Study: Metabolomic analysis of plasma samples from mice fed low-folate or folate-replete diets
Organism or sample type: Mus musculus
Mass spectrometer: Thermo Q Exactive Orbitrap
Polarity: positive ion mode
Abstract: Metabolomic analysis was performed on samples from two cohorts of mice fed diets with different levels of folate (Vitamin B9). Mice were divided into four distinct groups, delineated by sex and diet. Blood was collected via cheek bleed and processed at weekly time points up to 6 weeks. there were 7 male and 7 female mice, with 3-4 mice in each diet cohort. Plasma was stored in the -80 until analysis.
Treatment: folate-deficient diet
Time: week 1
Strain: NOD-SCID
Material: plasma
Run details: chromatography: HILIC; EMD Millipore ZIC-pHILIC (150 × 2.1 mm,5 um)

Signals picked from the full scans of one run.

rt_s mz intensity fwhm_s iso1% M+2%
169 205.188 7.4e4 6 - -
170 186.076 2.6e5 32 - -
170 304.300 1.4e5 25 - -
170 198.112 1.3e5 83 - -
170 154.097 1.2e5 15 - -
170 144.979 1.1e5 28 - -
170 787.662 1.1e5 12 - -
170 243.149 1.0e5 13 - -
170 175.148 8.0e4 10 - -
171 246.187 3.5e5 14 - -
171 181.097 3.5e5 23 - -
171 139.087 1.9e5 18 - -
171 87.044 1.3e5 13 - -
171 140.071 1.1e5 21 - -
171 298.096 1.0e5 12 - -
171 206.140 1.0e5 49 - -
172 202.103 6.8e5 18 - -
172 130.065 6.8e5 39 - -
172 163.098 1.6e5 21 - -
172 219.195 1.5e5 157 - -
172 84.081 1.3e5 9 - -
172 114.066 1.2e5 8 - -
172 770.567 1.1e5 15 - -
172 165.102 1.0e5 11 - -
172 744.588 1.0e5 23 - -
172 167.101 8.9e4 10 - -
173 202.188 9.4e5 20 - -
173 203.178 7.8e5 15 - -
173 202.254 5.5e5 8 - -
173 73.076 3.1e5 11 - -
173 202.162 3.0e5 12 - -
173 92.732 1.5e5 15 - -
173 127.087 1.3e5 33 - -
173 149.082 1.3e5 15 - -
173 174.055 9.5e4 29 - -
173 166.117 7.7e4 8 - -
175 217.107 8.7e5 39 - -
175 85.076 7.3e5 7 - -
175 98.071 7.0e5 19 - -
175 101.071 2.6e5 50 - -
